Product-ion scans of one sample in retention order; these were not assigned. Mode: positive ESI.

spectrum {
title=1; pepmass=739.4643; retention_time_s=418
# mz|Height
739.4586|100
737.4767|13
147.0997|10
133.0857|8
177.1108|8
737.4385|7
158.0942|5
}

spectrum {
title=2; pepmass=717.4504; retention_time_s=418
# mz|Height
717.4448|100
133.0847|16
147.1026|12
161.1169|5
714.5214|5
714.4350|5
165.0978|5
205.1436|4
177.1204|4
191.1281|4
}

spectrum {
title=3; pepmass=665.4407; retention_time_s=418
# mz|Height
665.4423|100
177.1117|8
133.0857|8
202.1164|6
147.1012|6
165.0999|4
158.0892|4
260.1618|3
187.1062|3
205.1433|3
}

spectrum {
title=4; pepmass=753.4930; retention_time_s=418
# mz|Height
753.4969|100
117.0558|6
133.0864|6
438.1853|6
437.1881|6
717.4440|5
711.9543|4
}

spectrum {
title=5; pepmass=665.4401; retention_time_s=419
# mz|Height
665.4450|100
177.1154|5
133.0849|5
191.1253|4
147.0989|4
662.7531|3
231.1422|3
187.1153|3
}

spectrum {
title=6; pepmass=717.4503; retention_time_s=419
# mz|Height
717.4493|100
177.1137|7
191.1295|6
714.5459|6
147.0999|5
715.4195|5
103.0752|4
151.0825|4
205.1403|3
}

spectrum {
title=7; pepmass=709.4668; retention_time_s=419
# mz|Height
709.4665|100
133.0851|6
191.1305|5
}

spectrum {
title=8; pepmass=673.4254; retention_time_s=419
# mz|Height
673.4238|100
133.0846|8
147.0996|8
103.0735|6
177.1131|5
165.0986|5
671.4207|5
199.0988|5
131.0858|4
202.1147|4
205.1443|4
151.0811|3
671.7220|3
}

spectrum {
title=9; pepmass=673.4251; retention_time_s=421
# mz|Height
673.4214|100
133.0852|11
147.1012|10
177.1100|10
158.0927|7
671.7474|6
671.4121|6
146.0931|5
191.1276|5
101.0579|4
151.0850|4
670.3972|4
205.1405|4
343.2035|3
670.9263|3
}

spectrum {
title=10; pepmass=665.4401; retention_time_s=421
# mz|Height
665.4423|100
177.1118|5
133.0831|5
180.1063|4
147.1024|3
158.0934|3
151.0860|3
103.0763|3
}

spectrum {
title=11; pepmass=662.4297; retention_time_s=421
# mz|Height
659.4065|100
659.9060|49
177.1145|40
133.0856|36
161.1192|33
158.0922|32
151.0852|29
191.1274|29
660.4112|28
103.0732|24
159.1355|23
263.1859|21
147.1012|19
461.2841|18
131.0665|17
101.0590|16
165.0981|16
}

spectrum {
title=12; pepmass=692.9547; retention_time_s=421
# mz|Height
133.0880|100
199.0917|85
147.0991|76
158.0903|69
180.1050|64
177.1118|64
161.1161|62
191.1277|61
151.0853|56
117.0491|51
235.1552|47
}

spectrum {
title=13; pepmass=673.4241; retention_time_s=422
# mz|Height
673.4224|100
133.0853|11
177.1124|9
180.1056|7
671.7410|7
173.0989|7
671.3985|7
165.1020|5
147.1001|4
151.0778|4
227.1262|4
670.4171|4
}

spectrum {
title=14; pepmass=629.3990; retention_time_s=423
# mz|Height
629.3969|100
205.1381|16
627.3610|13
626.3279|11
133.0838|9
177.1097|9
147.1017|8
607.3492|7
608.3792|6
593.3592|5
227.1276|5
172.1051|5
213.1125|5
173.0969|4
}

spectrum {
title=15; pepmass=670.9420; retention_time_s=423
# mz|Height
667.4410|100
133.0849|84
447.2589|57
177.1113|51
103.0361|46
205.1436|44
175.0931|43
417.2469|43
637.3745|41
}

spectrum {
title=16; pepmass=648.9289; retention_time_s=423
# mz|Height
133.0836|100
177.1107|72
158.0908|51
147.1001|46
191.1270|41
213.1078|39
447.2541|38
117.0521|36
180.1032|33
647.3102|32
103.0759|30
}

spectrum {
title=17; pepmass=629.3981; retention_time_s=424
# mz|Height
629.3967|100
133.0863|8
103.0742|8
147.0993|8
191.1280|6
626.3813|5
437.2042|5
103.0387|5
626.4747|5
627.4753|4
626.3234|4
564.4471|4
627.3746|4
565.4504|4
158.0912|4
205.1410|3
627.6998|3
271.1539|3
}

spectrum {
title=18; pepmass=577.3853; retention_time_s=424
# mz|Height
577.3907|100
177.1096|7
133.0865|5
155.0711|4
221.1380|4
147.1017|4
158.0936|4
180.1037|3
173.0918|3
205.1441|3
191.1255|3
}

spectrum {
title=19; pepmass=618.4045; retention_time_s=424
# mz|Height
133.0847|100
159.1373|87
615.8762|81
147.1018|57
191.1294|56
615.3782|49
616.3787|47
177.1108|42
144.0752|28
173.0979|24
616.8873|24
315.1769|22
103.0699|22
161.1171|21
}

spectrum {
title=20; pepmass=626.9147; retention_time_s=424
# mz|Height
625.3157|100
133.0867|53
437.2156|51
147.1011|48
103.0717|34
151.0829|30
213.1196|24
177.1126|24
238.2524|21
150.1001|21
173.0965|19
}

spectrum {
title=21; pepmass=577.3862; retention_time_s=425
# mz|Height
577.3918|100
133.0852|10
147.1011|9
177.1122|6
151.0836|5
235.1562|4
103.0714|3
403.2312|3
531.3442|3
161.1214|3
180.1092|3
213.1033|3
}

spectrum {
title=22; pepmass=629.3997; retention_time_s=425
# mz|Height
629.3969|100
627.7147|14
627.3865|13
147.1009|11
133.0857|11
177.1142|9
187.1141|9
626.4755|7
627.4763|7
151.0800|6
101.0600|5
173.0995|5
117.0542|4
}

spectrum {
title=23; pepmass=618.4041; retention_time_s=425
# mz|Height
615.3864|100
615.8827|94
616.3829|76
133.0828|74
177.1105|74
191.1272|50
147.1012|49
180.1072|40
144.0785|39
159.1382|36
151.0870|34
618.4026|34
564.3394|29
616.8754|28
}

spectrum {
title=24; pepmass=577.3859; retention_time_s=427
# mz|Height
577.3911|100
133.0845|7
177.1122|6
359.1987|5
191.1273|4
151.0852|4
147.1006|4
202.1076|3
405.2333|3
129.0903|3
158.0921|3
345.1880|3
112.1085|3
161.1175|3
271.1483|3
}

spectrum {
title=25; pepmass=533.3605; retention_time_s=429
# mz|Height
533.3650|100
147.0997|8
133.0851|6
177.1088|6
403.2238|5
158.0896|4
101.0563|4
}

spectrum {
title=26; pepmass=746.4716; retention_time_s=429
# mz|Height
746.4669|100
143.0848|9
191.1296|7
205.1394|6
115.0730|6
187.1137|6
177.1107|6
743.4597|5
744.7787|5
}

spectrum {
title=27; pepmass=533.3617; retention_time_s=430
# mz|Height
533.3649|100
133.0851|12
271.1552|7
177.1130|6
165.0993|6
103.0734|6
191.1287|5
}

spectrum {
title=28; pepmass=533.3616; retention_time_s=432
# mz|Height
533.3644|100
133.0862|10
177.1082|5
461.2599|5
227.1259|5
}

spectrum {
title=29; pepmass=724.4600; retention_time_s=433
# mz|Height
724.4573|100
133.0851|11
191.1283|10
147.0995|8
721.4466|8
177.1116|7
627.7213|6
158.0869|6
205.1413|6
116.0805|5
165.0968|5
627.3806|5
}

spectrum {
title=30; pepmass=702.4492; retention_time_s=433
# mz|Height
702.4430|100
147.1012|15
133.0836|13
177.1100|12
172.1001|6
359.2112|5
103.0378|5
}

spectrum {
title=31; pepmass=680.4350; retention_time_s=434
# mz|Height
680.4301|100
133.0858|15
177.1098|6
147.1018|5
103.0746|5
}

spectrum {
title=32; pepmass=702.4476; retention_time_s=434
# mz|Height
702.4471|100
133.0864|15
700.4290|10
165.0985|9
147.1016|8
138.0931|5
177.1102|5
191.1304|5
103.0728|5
112.1097|5
700.7483|4
}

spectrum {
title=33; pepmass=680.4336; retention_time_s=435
# mz|Height
680.4304|100
177.1122|15
133.0860|11
191.1281|11
677.4465|8
180.1071|6
147.1015|5
151.0824|5
}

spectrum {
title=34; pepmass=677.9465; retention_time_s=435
# mz|Height
133.0848|100
676.0683|93
205.1441|57
177.1121|48
199.0967|47
191.1238|46
235.1514|40
143.1061|38
665.4141|37
147.1029|35
535.3145|33
180.1054|31
131.0799|30
542.2967|29
676.4070|29
377.2081|28
101.0567|26
}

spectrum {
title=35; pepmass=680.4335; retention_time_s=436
# mz|Height
680.4296|100
133.0869|14
112.1088|7
355.2026|7
103.0398|7
151.0844|5
103.0740|5
147.1014|5
205.1395|5
}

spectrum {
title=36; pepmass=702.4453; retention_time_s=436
# mz|Height
702.4440|100
133.0860|16
147.0983|10
700.7554|8
249.1691|7
177.1123|6
563.3359|6
205.1418|6
165.0789|6
213.1114|6
180.1075|5
191.1272|5
}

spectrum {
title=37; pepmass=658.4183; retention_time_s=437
# mz|Height
658.4165|100
133.0859|10
147.1002|9
177.1118|8
656.7374|7
191.1244|6
205.1438|6
148.1049|4
}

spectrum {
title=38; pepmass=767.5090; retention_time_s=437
# mz|Height
767.5137|100
133.0857|7
147.1027|7
}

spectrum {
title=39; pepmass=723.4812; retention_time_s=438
# mz|Height
723.4860|100
133.0869|9
177.1134|9
720.4426|8
721.1094|6
147.1009|5
578.3723|5
117.0549|5
627.3895|4
720.7717|4
199.0938|4
}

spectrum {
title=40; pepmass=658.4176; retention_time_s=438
# mz|Height
658.4174|100
656.7421|12
191.1313|10
133.0849|8
177.1105|8
655.4062|7
461.2676|6
180.1021|4
}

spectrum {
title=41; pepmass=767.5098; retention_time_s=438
# mz|Height
767.5096|100
133.0862|8
177.1079|5
191.1253|5
}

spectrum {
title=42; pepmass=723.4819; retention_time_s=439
# mz|Height
723.4852|100
720.4408|11
101.0579|9
133.0857|8
720.1067|7
191.1262|6
177.1138|6
721.4210|5
721.1136|4
}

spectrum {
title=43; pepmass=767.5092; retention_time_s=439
# mz|Height
767.5113|100
133.0860|9
147.1011|7
764.4545|6
177.1129|5
}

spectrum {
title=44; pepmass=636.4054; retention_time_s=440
# mz|Height
636.4030|100
177.1118|14
133.0863|14
633.8988|10
239.1349|8
147.1026|8
205.1418|5
}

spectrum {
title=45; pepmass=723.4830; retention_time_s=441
# mz|Height
723.4842|100
720.4420|8
720.7791|7
147.0964|7
133.0856|6
151.0838|6
235.1554|6
721.1023|4
103.0729|4
}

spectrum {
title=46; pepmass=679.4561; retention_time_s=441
# mz|Height
679.4569|100
133.0851|13
676.4150|10
177.1107|9
213.1052|8
147.1014|8
676.0800|8
676.7504|7
677.4167|6
191.1249|6
194.1039|5
}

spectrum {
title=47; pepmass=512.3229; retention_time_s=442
# mz|Height
512.3235|100
509.9795|9
133.0857|7
177.1140|7
147.0999|6
213.1113|5
510.3180|5
373.2253|5
345.1877|5
435.2668|5
199.0906|4
}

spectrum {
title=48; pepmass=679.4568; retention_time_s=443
# mz|Height
679.4608|100
676.4199|10
191.1274|10
676.0831|7
158.0923|6
189.1437|6
133.0844|6
147.1023|6
177.1109|5
417.2481|5
159.1426|4
151.0855|4
435.2488|4
}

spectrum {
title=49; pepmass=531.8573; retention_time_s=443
# mz|Height
530.3249|100
417.2396|98
177.1121|96
186.1240|67
}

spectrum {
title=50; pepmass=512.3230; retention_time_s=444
# mz|Height
512.3229|100
509.8076|13
191.1250|9
510.3122|7
145.1214|7
133.0858|6
158.0906|5
203.1655|4
}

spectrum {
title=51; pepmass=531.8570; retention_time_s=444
# mz|Height
159.1372|100
145.1222|73
133.0841|69
329.1879|69
429.2908|56
359.2029|50
}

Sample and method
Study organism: Homo sapiens
Acquired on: maXis
Run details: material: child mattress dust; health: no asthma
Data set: Mattress Dust
